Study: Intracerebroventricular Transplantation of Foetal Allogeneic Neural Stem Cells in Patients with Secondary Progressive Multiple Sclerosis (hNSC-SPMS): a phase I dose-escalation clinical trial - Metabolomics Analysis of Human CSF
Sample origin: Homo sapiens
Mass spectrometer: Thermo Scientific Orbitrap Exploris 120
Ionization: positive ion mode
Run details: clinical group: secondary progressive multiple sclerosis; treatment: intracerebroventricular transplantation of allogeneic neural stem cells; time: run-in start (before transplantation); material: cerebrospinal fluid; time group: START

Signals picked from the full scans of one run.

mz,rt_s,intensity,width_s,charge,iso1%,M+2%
340.0531,124,1.5e5,2,-,-,-
341.0511,124,1.2e5,2,-,-,-
256.2999,124,1.2e5,1,-,-,-
370.9917,124,9.7e4,1,-,-,-
322.0778,124,9.0e4,3,-,-,-
349.1986,124,8.7e4,7,-,-,-
451.2302,124,6.9e4,2,-,-,-
316.2847,124,6.8e4,2,-,-,-
412.0182,124,6.6e4,1,-,-,-
321.2036,124,5.5e4,9,-,-,-
373.2197,125,5.1e5,1,-,-,-
225.0436,125,4.6e5,2,-,-,-
413.2663,125,4.5e5,5,1,27,-
158.9640,125,3.3e5,5,-,-,-
199.1692,125,1.1e5,2,-,-,-
260.1621,125,9.1e4,1,-,-,-
368.2644,125,8.3e4,1,-,-,-
292.1883,125,7.3e4,4,-,-,-
247.1781,125,4.5e5,1,-,-,-
799.1603,125,1.9e5,8,-,-,-
293.1722,125,1.5e5,4,-,-,-
245.1090,125,1.3e5,1,-,-,-
267.0910,125,9.7e4,1,-,-,-
309.0859,125,3.3e5,1,-,-,-
743.1936,125,1.9e5,12,-,-,-
359.2039,125,1.2e5,1,-,-,-
291.1566,125,1.2e5,7,-,-,-
301.1984,125,1.2e5,2,-,-,-
149.0233,125,9.3e4,2,-,-,-
343.2858,125,8.2e4,6,-,-,-
155.1431,125,6.3e4,6,-,-,-
420.2722,125,5.0e4,4,-,-,-
161.0812,126,2.1e5,2,-,-,-
398.3407,126,1.8e5,7,2,65,-
544.1005,126,1.6e5,6,-,-,-
385.1833,126,8.7e4,1,-,-,-
205.0171,126,7.1e4,8,-,-,-
406.8397,126,6.2e4,5,-,-,-
241.2162,126,5.0e4,5,-,-,-
391.2844,126,6.8e5,5,-,-,-
136.0216,126,6.2e5,1,-,-,-
304.1883,126,4.4e5,1,-,-,-
785.1844,126,3.6e5,9,1,38,13
270.3155,126,2.7e5,1,-,-,-
210.1853,126,1.9e5,1,-,-,-
265.1771,126,1.1e5,2,-,-,-
407.8476,126,9.4e4,6,-,-,-
702.8640,126,8.7e4,7,-,-,-
434.3055,126,6.4e4,11,-,-,-
347.1830,126,4.9e4,5,-,-,-
239.1278,126,7.3e5,1,1,11,-
924.2706,126,4.3e5,5,-,-,-
925.2712,126,4.1e5,5,1,77,-
272.2221,126,2.5e5,1,-,-,-
308.2221,126,1.9e5,2,-,-,-
294.2039,126,1.8e5,1,-,-,-
435.2352,126,1.2e5,1,-,-,-
608.8773,126,1.1e5,7,-,-,-
536.1656,126,1.1e5,5,1,45,-
312.2533,126,9.5e4,2,-,-,-
158.0964,126,9.0e4,18,-,-,-
500.3797,126,6.1e4,1,-,-,-
692.8351,126,5.7e4,6,-,-,-
268.1883,126,3.2e5,2,-,-,-
266.1517,126,2.4e5,2,-,-,-
688.1621,126,2.1e5,2,-,-,-
273.2536,126,1.8e5,1,-,-,-
505.3349,126,1.5e5,1,-,-,-
371.2039,126,7.9e4,1,-,-,-
300.1864,126,5.1e4,2,-,-,-
229.1798,127,3.7e5,1,1,19,-
167.1066,127,1.3e5,1,-,-,-
109.1014,127,8.9e4,2,-,-,-
165.1638,127,8.9e4,1,-,-,-
590.1154,127,7.9e4,2,-,-,-
215.0525,127,7.6e4,1,-,-,-
244.1908,127,6.2e4,3,-,-,-
191.1641,127,4.0e5,1,-,-,-
328.1207,127,3.3e5,1,-,-,-
454.1401,127,2.5e5,1,-,-,-
348.2146,127,2.1e5,3,-,-,-
392.2877,127,2.1e5,5,-,-,-
522.1280,127,1.6e5,1,-,-,-
257.1722,127,1.5e5,1,-,-,-
157.1223,127,1.2e5,3,-,-,-
267.1957,127,7.1e4,10,-,-,-
241.1410,127,6.6e5,1,-,-,-
304.8943,127,6.4e5,1,-,-,-
270.9777,127,6.2e5,1,-,-,-
218.9197,127,5.2e5,1,-,-,-
140.0682,127,4.2e5,1,-,-,-
318.1651,127,3.8e5,1,-,-,-
813.6852,127,3.2e5,12,1,49,19
308.1363,127,3.1e5,1,-,-,-
82.9450,127,3.0e5,1,-,-,-
352.8975,127,2.8e5,3,-,-,-
566.8889,127,2.3e5,3,-,-,-
440.8692,127,1.9e5,2,-,-,-
186.9809,127,1.8e5,1,-,-,-
835.6673,127,1.8e5,2,1,35,-
377.0234,127,1.6e5,1,-,-,-
177.1307,127,1.5e5,2,-,-,-
488.8726,127,1.4e5,4,-,-,-
284.9100,127,1.4e5,1,-,-,-
354.8946,127,1.2e5,1,-,-,-
406.9525,127,1.2e5,2,-,-,-
833.6511,127,1.2e5,1,-,-,-
634.8762,127,1.2e5,2,-,-,-
138.9953,127,1.2e5,1,-,-,-
255.1591,127,1.1e5,1,-,-,-
139.1118,127,1.1e5,2,-,-,-
556.8600,127,1.0e5,1,-,-,-
209.9461,127,8.3e4,2,-,-,-
201.9910,127,8.2e4,1,-,-,-
422.8821,127,7.3e4,3,-,-,-
803.1700,127,7.0e4,1,-,-,-
365.1934,127,6.4e4,3,-,-,-
395.2042,127,6.1e4,1,-,-,-
429.0887,127,6.0e4,3,-,-,-
786.6570,127,5.2e4,10,-,-,-
207.0319,127,8.9e5,1,-,-,-
263.0561,127,8.8e5,1,-,-,-
225.0429,127,5.7e5,1,-,-,-
264.1934,127,5.3e5,1,-,-,-
498.9013,127,4.8e5,1,-,-,-
372.8818,127,2.9e5,1,-,-,-
180.9898,127,2.8e5,1,-,-,-
297.0825,127,2.6e5,18,-,-,-
788.6171,127,2.5e5,10,1,44,19
265.0897,127,2.4e5,1,-,-,-
420.8851,127,2.4e5,4,-,-,-
249.0585,127,2.3e5,1,-,-,-
760.5857,127,2.1e5,9,1,40,-
511.2304,127,2.1e5,1,-,-,-
242.2113,127,2.0e5,1,-,-,-
811.6696,127,1.7e5,11,1,61,-
181.9882,127,1.6e5,1,-,-,-
782.5681,127,1.6e5,2,1,56,-
810.5991,127,1.6e5,1,1,70,-
313.1984,127,1.6e5,1,-,-,-
266.0870,127,1.4e5,1,-,-,-
208.0317,127,1.4e5,1,-,-,-
472.9021,127,1.2e5,6,-,-,-
540.8898,127,1.2e5,9,-,-,-
703.5754,127,1.0e5,14,1,65,-
474.9402,127,1.0e5,2,-,-,-
786.6018,127,9.9e4,4,-,-,-
508.8567,127,9.2e4,2,-,-,-
325.1987,127,8.3e4,2,-,-,-
746.6065,127,8.0e4,4,-,-,-
296.2585,127,8.0e4,3,-,-,-
411.2718,127,7.8e4,3,-,-,-
319.1880,127,7.1e4,5,-,-,-
490.8695,127,5.1e4,3,-,-,-
298.1107,128,4.2e5,1,-,-,-
336.2509,128,1.6e5,2,-,-,-
667.1770,128,9.5e4,24,-,-,-
272.2583,128,9.2e4,1,-,-,-
91.5047,128,7.0e4,6,-,-,-
799.6691,128,6.9e4,13,-,-,-
429.0678,128,6.1e4,2,-,-,-
758.5701,128,5.4e4,11,-,-,-
259.0941,128,8.2e5,2,1,17,-
158.1539,128,7.9e5,1,-,-,-
375.2119,128,6.3e5,1,-,-,-
151.1118,128,3.4e5,1,-,-,-
109.0650,128,2.0e5,1,-,-,-
443.1993,128,1.9e5,1,-,-,-
511.1870,128,1.3e5,1,-,-,-
199.1805,128,1.2e5,2,-,-,-
579.1746,128,8.6e4,1,-,-,-
185.1161,128,5.6e4,4,-,-,-
313.2374,128,7.9e5,1,-,-,-
301.0753,128,7.9e5,1,-,-,-
239.2118,128,7.8e5,1,-,-,-
334.2354,128,7.1e5,2,1,18,-
409.2562,128,7.1e5,2,1,17,-
413.1758,128,5.7e5,1,-,-,-
291.2043,128,2.6e5,1,-,-,-
170.1540,128,2.6e5,1,-,-,-
241.0742,128,2.5e5,1,-,-,-
294.2428,128,1.9e5,3,-,-,-
276.2321,128,1.0e5,1,-,-,-
88.5092,128,9.0e4,8,-,-,-
404.3006,128,7.8e4,2,-,-,-
431.2619,128,7.4e4,1,-,-,-
151.0754,128,7.3e4,1,-,-,-
113.0711,129,4.9e5,4,-,-,-
258.2792,129,4.8e5,2,-,-,-
395.1677,129,3.4e5,1,-,-,-
182.1539,129,1.7e5,1,-,-,-
215.1642,129,1.6e5,1,-,-,-
126.1027,129,1.3e5,3,-,-,-
536.1657,129,1.0e5,2,-,-,-
419.2405,129,9.9e4,1,-,-,-
404.2771,129,9.8e4,8,-,-,-
305.1723,129,9.4e4,6,-,-,-
147.9837,129,6.7e4,8,-,-,-
98.0137,129,6.6e4,3,-,-,-
212.1644,129,5.5e4,2,-,-,-
